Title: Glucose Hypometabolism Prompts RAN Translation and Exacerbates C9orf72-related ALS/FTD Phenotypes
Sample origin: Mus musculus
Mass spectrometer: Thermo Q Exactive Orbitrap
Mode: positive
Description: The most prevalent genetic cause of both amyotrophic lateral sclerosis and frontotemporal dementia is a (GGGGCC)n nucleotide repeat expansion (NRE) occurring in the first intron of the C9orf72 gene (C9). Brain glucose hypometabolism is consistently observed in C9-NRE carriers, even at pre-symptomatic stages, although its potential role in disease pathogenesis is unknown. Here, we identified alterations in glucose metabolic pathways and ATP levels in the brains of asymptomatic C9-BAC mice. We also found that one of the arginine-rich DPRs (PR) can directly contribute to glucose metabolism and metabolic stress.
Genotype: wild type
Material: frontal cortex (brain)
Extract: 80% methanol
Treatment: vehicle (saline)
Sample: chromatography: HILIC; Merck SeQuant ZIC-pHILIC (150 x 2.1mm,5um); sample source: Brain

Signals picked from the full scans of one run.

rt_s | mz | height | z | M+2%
580 | 154.058 | 3.4e6 | 1 | -
580 | 264.142 | 1.6e6 | - | -
580 | 115.050 | 4.3e5 | - | -
581 | 133.073 | 9.5e6 | 1 | -
581 | 809.403 | 4.1e5 | 1 | -
582 | 132.087 | 7.8e5 | - | -
582 | 787.421 | 4.6e5 | 1 | -
585 | 132.084 | 1.3e6 | - | -
585 | 132.060 | 6.5e5 | - | -
586 | 90.055 | 7.2e6 | - | -
587 | 129.066 | 6.3e6 | 1 | -
587 | 132.080 | 4.2e6 | - | -
587 | 343.163 | 5.6e5 | - | -
588 | 83.060 | 2.7e6 | - | -
588 | 276.143 | 2.2e6 | 1 | -
588 | 132.068 | 1.1e6 | - | -
590 | 114.066 | 9.2e6 | 1 | -
590 | 230.095 | 2.6e6 | 1 | -
590 | 190.129 | 7.8e5 | - | -
591 | 361.164 | 1.0e6 | 1 | -
591 | 131.081 | 4.3e5 | - | -
592 | 90.055 | 1.2e7 | 1 | 1
592 | 120.065 | 1.0e7 | 1 | -
592 | 217.129 | 1.1e6 | - | -
592 | 132.092 | 6.1e5 | - | -
592 | 102.055 | 5.8e5 | - | -
593 | 132.062 | 4.1e5 | - | -
595 | 262.128 | 6.5e5 | - | -
596 | 83.060 | 2.6e6 | - | -
598 | 146.092 | 6.9e6 | 1 | 3
599 | 132.101 | 5.5e5 | - | -
602 | 104.107 | 1.0e6 | - | -
603 | 247.057 | 1.5e6 | 1 | -
603 | 123.055 | 1.0e6 | - | -
604 | 104.070 | 8.4e6 | - | -
604 | 157.080 | 8.3e5 | 1 | -
606 | 248.112 | 1.3e6 | 1 | -
606 | 86.060 | 1.2e6 | - | -
606 | 144.982 | 7.2e5 | - | -
607 | 191.040 | 4.6e5 | - | -
608 | 104.070 | 6.8e7 | - | -
608 | 156.076 | 1.3e7 | - | -
608 | 169.058 | 3.4e6 | 1 | -
608 | 185.032 | 4.2e5 | - | -
609 | 176.102 | 5.0e6 | 1 | -
610 | 101.071 | 9.9e5 | - | -
610 | 81.045 | 7.9e5 | - | -
612 | 147.069 | 1.8e6 | - | -
612 | 147.067 | 6.8e5 | - | -
612 | 130.044 | 5.1e5 | - | -
613 | 147.086 | 5.5e5 | - | -
614 | 108.011 | 4.5e5 | - | -
615 | 147.076 | 3.7e8 | 1 | 1
615 | 171.076 | 1.0e7 | 1 | -
615 | 148.073 | 2.8e6 | 1 | -
615 | 84.044 | 1.9e6 | 1 | -
615 | 293.144 | 1.4e6 | 1 | -
616 | 130.049 | 9.8e7 | 1 | 1
616 | 543.173 | 6.6e5 | 1 | -
617 | 105.074 | 1.4e7 | 1 | -
617 | 128.070 | 4.5e6 | 1 | -
617 | 147.082 | 2.6e6 | - | -
617 | 272.090 | 1.6e6 | 1 | -
617 | 101.071 | 1.4e6 | 1 | -
617 | 500.168 | 8.5e5 | 1 | -
617 | 772.147 | 6.0e5 | 1 | 13
617 | 397.104 | 5.9e5 | - | -
619 | 104.070 | 2.8e8 | 1 | -
619 | 87.044 | 2.0e7 | 1 | 1
619 | 86.060 | 1.9e7 | 1 | -
619 | 522.119 | 3.4e6 | 1 | 13
619 | 229.085 | 3.1e6 | 1 | 6
619 | 647.133 | 1.0e6 | 1 | 22
619 | 127.086 | 5.6e5 | - | -
619 | 729.141 | 4.1e5 | - | -
620 | 126.022 | 2.4e8 | 1 | 5
620 | 479.113 | 1.9e6 | 1 | 12
620 | 127.021 | 1.7e6 | - | -
620 | 604.127 | 1.1e6 | 1 | 19
621 | 167.048 | 2.2e7 | 1 | 5
621 | 251.036 | 1.8e7 | 1 | 9
621 | 143.048 | 1.1e7 | 1 | 5
621 | 376.050 | 2.8e6 | 1 | 15
621 | 501.064 | 1.5e6 | 1 | 16
621 | 127.019 | 9.9e5 | - | -
621 | 108.011 | 7.5e5 | - | -
621 | 518.091 | 6.9e5 | 1 | 19
621 | 626.079 | 6.8e5 | 1 | 35
621 | 393.076 | 4.4e5 | - | -
622 | 126.026 | 1.8e6 | 1 | 87
622 | 126.018 | 1.3e6 | - | -
622 | 104.076 | 5.4e5 | - | -
622 | 126.029 | 4.2e5 | - | -
623 | 104.067 | 1.4e6 | - | -
623 | 148.003 | 1.2e6 | - | -
623 | 126.016 | 6.1e5 | - | -
625 | 87.044 | 1.5e7 | - | -
625 | 114.091 | 1.5e6 | - | -
625 | 274.091 | 8.8e5 | 1 | -
625 | 170.057 | 8.6e5 | - | -
625 | 292.102 | 5.1e5 | 1 | -
626 | 131.053 | 2.4e6 | - | -
626 | 310.112 | 2.3e6 | 1 | 3
627 | 118.061 | 1.4e6 | - | -
627 | 123.055 | 1.2e6 | - | -
628 | 86.060 | 8.8e6 | - | -
629 | 104.074 | 1.1e6 | - | -
629 | 574.093 | 9.1e5 | 1 | 7
629 | 132.101 | 7.3e5 | - | -
634 | 118.061 | 5.7e6 | 1 | -
634 | 133.060 | 4.8e6 | 1 | -
634 | 664.115 | 2.0e6 | 1 | 5
634 | 76.039 | 1.6e6 | - | -
635 | 128.017 | 1.0e6 | - | -
637 | 227.113 | 1.8e7 | 1 | 1
637 | 123.055 | 1.5e6 | - | -
637 | 266.123 | 1.3e6 | 1 | -
637 | 315.157 | 5.5e5 | 1 | -
637 | 95.060 | 4.7e5 | 1 | -
637 | 210.087 | 4.6e5 | 1 | 10
638 | 309.128 | 1.2e6 | - | -
638 | 144.982 | 9.1e5 | 1 | 42
638 | 233.112 | 9.0e5 | 1 | -
639 | 216.063 | 1.9e7 | 1 | 1
639 | 198.052 | 6.6e5 | 1 | -
640 | 83.060 | 2.9e6 | - | -
640 | 238.044 | 1.3e6 | 1 | -
640 | 81.045 | 8.8e5 | - | -
640 | 431.118 | 5.8e5 | 1 | -
641 | 106.050 | 3.7e6 | - | -
641 | 118.086 | 1.3e6 | - | -
643 | 399.143 | 3.2e6 | 1 | 4
644 | 261.144 | 8.4e6 | 1 | 1
644 | 130.159 | 1.7e6 | - | -
648 | 241.129 | 5.2e7 | 1 | 1
648 | 156.076 | 2.3e7 | 1 | 1
648 | 106.050 | 7.7e6 | 1 | -
648 | 176.102 | 7.3e6 | 1 | 1
648 | 223.118 | 1.7e6 | 1 | -
648 | 159.076 | 1.7e6 | 1 | -
648 | 157.080 | 1.5e6 | 1 | -
648 | 110.071 | 9.2e5 | 1 | -
648 | 242.126 | 7.2e5 | - | -
648 | 224.102 | 6.2e5 | 1 | -
648 | 252.107 | 5.1e5 | 1 | -
648 | 452.216 | 4.4e5 | 1 | -
650 | 426.046 | 1.9e6 | 1 | -
650 | 194.048 | 4.7e5 | - | -
651 | 559.156 | 2.8e6 | 1 | 4
651 | 424.194 | 6.4e5 | 1 | -
651 | 637.133 | 4.3e5 | 1 | -
652 | 123.055 | 1.1e6 | - | -
654 | 348.069 | 5.6e7 | 1 | 2
654 | 136.061 | 1.5e6 | - | -
654 | 591.101 | 1.2e6 | 1 | 6
654 | 695.131 | 7.8e5 | 1 | -
654 | 370.051 | 6.9e5 | 1 | -
654 | 124.999 | 6.3e5 | - | -
655 | 184.073 | 3.7e8 | 1 | 1
655 | 262.050 | 1.7e7 | 1 | 3
655 | 531.135 | 1.3e7 | 1 | 4
655 | 367.138 | 1.0e7 | 1 | 2
655 | 185.070 | 1.3e6 | - | -
655 | 395.160 | 6.8e5 | - | -
655 | 427.105 | 6.8e5 | 1 | -
655 | 263.049 | 5.7e5 | - | -
655 | 166.026 | 4.4e5 | - | -
656 | 206.055 | 9.4e5 | - | -
657 | 184.082 | 1.9e6 | - | -
657 | 184.084 | 7.9e5 | - | -
657 | 184.086 | 5.1e5 | - | -
658 | 340.027 | 4.5e5 | 1 | -
660 | 184.066 | 1.3e6 | - | -
661 | 288.074 | 1.5e6 | 1 | 5
661 | 270.063 | 5.8e5 | 1 | -
661 | 251.069 | 4.2e5 | - | -
662 | 232.128 | 9.5e6 | 1 | 1
662 | 83.060 | 3.4e6 | - | -
662 | 130.159 | 1.6e6 | - | -
662 | 175.082 | 4.0e5 | - | -
663 | 491.155 | 1.6e6 | 1 | 5
664 | 123.055 | 1.3e6 | - | -
664 | 308.075 | 6.6e5 | - | -
666 | 163.132 | 4.5e6 | - | -
666 | 179.048 | 9.3e5 | 1 | 5
667 | 308.090 | 1.2e8 | 1 | 4
667 | 615.173 | 2.0e6 | 1 | 8
667 | 519.177 | 6.7e5 | 1 | 12
667 | 233.058 | 4.7e5 | 1 | -
667 | 637.155 | 4.7e5 | - | -
668 | 86.060 | 4.7e5 | - | -
670 | 112.087 | 5.6e5 | - | -
672 | 114.066 | 2.7e6 | - | -
673 | 330.072 | 5.0e6 | - | -
673 | 245.112 | 1.1e6 | 1 | -
673 | 346.046 | 8.9e5 | 1 | 11
674 | 84.044 | 3.4e6 | - | -
674 | 114.091 | 1.3e6 | - | -
675 | 148.050 | 7.5e5 | - | -
675 | 130.044 | 4.9e5 | - | -
676 | 84.044 | 4.6e6 | 1 | -
676 | 83.060 | 2.8e6 | - | -
676 | 149.057 | 2.4e6 | 1 | -
676 | 189.086 | 9.8e5 | - | -
676 | 81.045 | 8.8e5 | - | -
676 | 331.075 | 5.4e5 | 1 | -
677 | 148.060 | 5.8e8 | 1 | 1
677 | 130.050 | 6.3e7 | 1 | 1
677 | 102.055 | 8.0e6 | - | -
677 | 171.076 | 7.7e6 | 1 | -
677 | 114.066 | 3.1e6 | - | -
677 | 131.034 | 6.9e5 | - | -
677 | 295.113 | 4.6e5 | 1 | -
681 | 148.075 | 4.2e5 | - | -
682 | 489.113 | 2.5e6 | 1 | 4
682 | 144.065 | 1.3e6 | - | -
682 | 304.113 | 8.4e5 | 1 | -
683 | 132.102 | 8.0e5 | - | -
685 | 162.075 | 1.5e7 | 1 | 1
685 | 130.159 | 1.7e6 | - | -
685 | 114.091 | 1.3e6 | - | -
685 | 144.102 | 6.5e5 | - | -
685 | 116.070 | 5.3e5 | - | -
686 | 104.070 | 3.1e6 | - | -
686 | 137.070 | 1.6e6 | 1 | -
686 | 116.034 | 9.7e5 | - | -
686 | 768.120 | 5.0e5 | 1 | 6
690 | 134.044 | 4.7e7 | 1 | 1
690 | 116.034 | 2.7e6 | 1 | -
690 | 88.039 | 2.4e6 | 1 | -
690 | 137.071 | 1.7e6 | - | -
690 | 175.071 | 1.3e6 | 1 | -
690 | 157.060 | 9.5e5 | 1 | -
690 | 171.149 | 8.2e5 | - | -
690 | 81.045 | 7.3e5 | - | -
690 | 298.100 | 5.4e5 | 1 | -
690 | 74.023 | 5.1e5 | - | -
692 | 233.149 | 5.4e7 | 1 | 1
692 | 276.118 | 2.6e7 | 1 | 1
692 | 212.094 | 1.4e7 | 1 | 4
692 | 144.102 | 3.7e6 | 1 | -
692 | 234.146 | 4.1e5 | - | -
693 | 231.097 | 1.9e6 | 1 | -
694 | 132.101 | 8.1e5 | - | -
695 | 249.063 | 4.6e5 | 1 | -
696 | 114.066 | 2.6e6 | - | -
696 | 205.081 | 2.4e6 | 1 | -
696 | 219.133 | 5.7e5 | 1 | -
696 | 275.052 | 4.5e5 | 1 | -
698 | 156.076 | 5.0e6 | - | -
699 | 256.092 | 2.4e6 | 1 | 1
699 | 310.112 | 2.0e6 | 1 | -
699 | 212.052 | 1.5e6 | 1 | -
699 | 234.076 | 1.1e6 | 1 | 6
699 | 295.149 | 6.8e5 | 1 | -
699 | 470.142 | 4.7e5 | - | -
700 | 283.044 | 4.8e6 | 1 | 2
700 | 260.196 | 4.4e6 | 1 | 1
700 | 277.138 | 1.3e6 | 1 | -
700 | 424.063 | 1.1e6 | 1 | 3
701 | 142.026 | 4.4e7 | 1 | 1
701 | 190.070 | 1.7e6 | 1 | -
701 | 130.159 | 1.6e6 | - | -
701 | 143.029 | 9.3e5 | - | -
701 | 164.008 | 6.3e5 | - | -
701 | 353.113 | 5.7e5 | 1 | -
701 | 205.034 | 4.1e5 | - | -
704 | 271.103 | 6.7e5 | 1 | -
705 | 220.081 | 1.2e6 | 1 | -
706 | 384.114 | 4.0e6 | 1 | 2
709 | 173.020 | 1.9e6 | 1 | 1
709 | 176.066 | 5.3e5 | 1 | -
709 | 231.026 | 4.2e5 | 1 | -
709 | 140.010 | 4.2e5 | - | -
711 | 247.128 | 9.1e5 | 1 | -
715 | 235.092 | 6.6e5 | 1 | -
716 | 223.074 | 1.6e6 | 1 | 5
716 | 560.077 | 7.9e5 | 1 | -
716 | 122.081 | 4.1e5 | - | -
717 | 134.044 | 7.8e6 | 1 | 1
717 | 158.044 | 4.0e6 | 1 | 1
717 | 171.112 | 2.3e6 | 1 | -
717 | 220.003 | 6.1e5 | - | -
717 | 116.034 | 5.8e5 | - | -
717 | 88.039 | 5.2e5 | - | -
718 | 198.037 | 4.8e7 | 1 | 1
718 | 176.055 | 2.2e7 | 1 | 1
718 | 373.084 | 3.3e6 | 1 | 3
718 | 239.063 | 2.5e6 | 1 | -
718 | 214.011 | 2.1e6 | 1 | 8
718 | 105.042 | 1.7e6 | 1 | -
718 | 351.102 | 4.3e5 | 1 | -
719 | 242.641 | 5.0e5 | 2 | -
722 | 325.042 | 4.1e5 | 1 | -
725 | 428.035 | 2.9e6 | 1 | 3
727 | 233.112 | 5.2e6 | 1 | 1
729 | 335.072 | 5.3e5 | 1 | -
730 | 447.066 | 1.8e6 | 1 | 3
732 | 160.075 | 4.3e5 | 1 | -
734 | 608.087 | 8.3e5 | 1 | 6
735 | 175.144 | 6.4e5 | 1 | -
738 | 349.053 | 2.4e6 | 1 | 2
738 | 137.045 | 7.0e5 | 1 | -
742 | 204.086 | 4.6e6 | 1 | 1
742 | 148.060 | 1.6e6 | - | -
742 | 186.076 | 1.2e6 | 1 | -
742 | 138.055 | 5.4e5 | 1 | -
744 | 248.052 | 4.5e5 | - | -
745 | 144.982 | 1.4e6 | - | -
745 | 146.980 | 6.1e5 | 1 | -
747 | 324.058 | 7.0e5 | 1 | -
748 | 81.045 | 7.2e5 | - | -
749 | 83.060 | 2.1e6 | - | -
750 | 114.091 | 1.4e6 | - | -
756 | 192.032 | 4.9e5 | 1 | -
758 | 136.061 | 6.3e5 | - | -
761 | 83.060 | 1.8e6 | - | -
761 | 86.060 | 5.1e5 | - | -
762 | 103.086 | 1.1e6 | 1 | -
765 | 273.036 | 4.4e5 | 1 | -
766 | 437.132 | 6.0e5 | 1 | 4
769 | 136.061 | 6.6e5 | - | -
769 | 255.097 | 4.8e5 | - | -
771 | 123.055 | 1.5e6 | - | -
771 | 427.094 | 5.4e5 | 1 | 8
776 | 171.149 | 9.3e5 | - | -
776 | 74.096 | 4.5e5 | 1 | -
779 | 118.086 | 1.5e6 | - | -
783 | 136.061 | 6.2e5 | - | -
784 | 364.064 | 5.7e6 | 1 | 2
784 | 386.046 | 4.9e5 | 1 | -
785 | 148.060 | 9.7e5 | - | -
788 | 189.159 | 1.2e7 | 1 | -
788 | 83.060 | 2.0e6 | - | -
789 | 584.087 | 8.0e5 | 1 | 5
790 | 104.070 | 1.7e6 | - | -
790 | 261.036 | 5.0e5 | 1 | -
790 | 278.063 | 4.3e5 | 1 | -
794 | 114.066 | 1.7e6 | - | -
799 | 277.102 | 1.6e7 | 1 | 1
799 | 299.084 | 4.1e5 | 1 | -
804 | 83.060 | 1.9e6 | - | -
812 | 613.157 | 1.1e6 | 1 | 9
813 | 191.138 | 5.9e5 | 1 | -
823 | 156.076 | 6.3e5 | 1 | -
835 | 238.037 | 5.6e5 | 1 | 4
836 | 133.097 | 5.3e5 | - | -
841 | 343.052 | 1.0e6 | 1 | 7
842 | 327.079 | 7.7e6 | 1 | 2
842 | 287.086 | 4.1e5 | 1 | -
843 | 305.097 | 2.2e7 | 1 | 2
843 | 631.168 | 6.1e6 | 1 | 6
843 | 336.139 | 6.1e5 | 1 | -
843 | 408.160 | 5.5e5 | 1 | -
845 | 148.060 | 3.6e6 | 1 | 1
845 | 161.128 | 3.0e6 | - | -
845 | 246.180 | 2.7e6 | 1 | -
845 | 83.060 | 2.2e6 | - | -
848 | 355.018 | 8.1e5 | 1 | -
850 | 263.086 | 4.4e5 | 1 | -
856 | 161.128 | 1.2e7 | 1 | -
856 | 144.101 | 1.6e6 | 1 | -
860 | 83.060 | 1.7e6 | - | -
864 | 444.030 | 8.9e5 | 1 | 3
869 | 338.029 | 5.1e5 | 1 | 5
871 | 171.112 | 1.1e6 | - | -
887 | 118.086 | 1.5e6 | - | -
896 | 147.112 | 1.1e7 | 1 | 1
896 | 130.086 | 2.0e6 | 1 | -
898 | 83.060 | 1.4e6 | - | -
900 | 147.076 | 1.0e6 | - | -
901 | 136.061 | 5.2e5 | - | -
915 | 114.091 | 1.4e6 | - | -
916 | 171.149 | 7.4e5 | - | -
916 | 464.080 | 5.9e5 | 1 | 3
918 | 83.060 | 1.5e6 | - | -
919 | 130.159 | 1.7e6 | - | -
927 | 175.118 | 4.1e7 | 1 | -
927 | 176.116 | 5.9e5 | 1 | -
932 | 163.132 | 6.3e6 | - | -
950 | 171.149 | 7.4e5 | - | -
954 | 136.061 | 4.7e5 | - | -
963 | 114.091 | 1.4e6 | - | -
977 | 112.087 | 7.3e5 | 1 | -
999 | 105.042 | 6.8e5 | - | -
1006 | 180.159 | 1.8e6 | - | -
1011 | 128.953 | 4.3e5 | - | -
1031 | 136.061 | 4.6e5 | - | -
1034 | 234.076 | 4.5e5 | 1 | 5
1050 | 114.091 | 1.5e6 | - | -
1050 | 186.034 | 4.4e5 | 1 | -
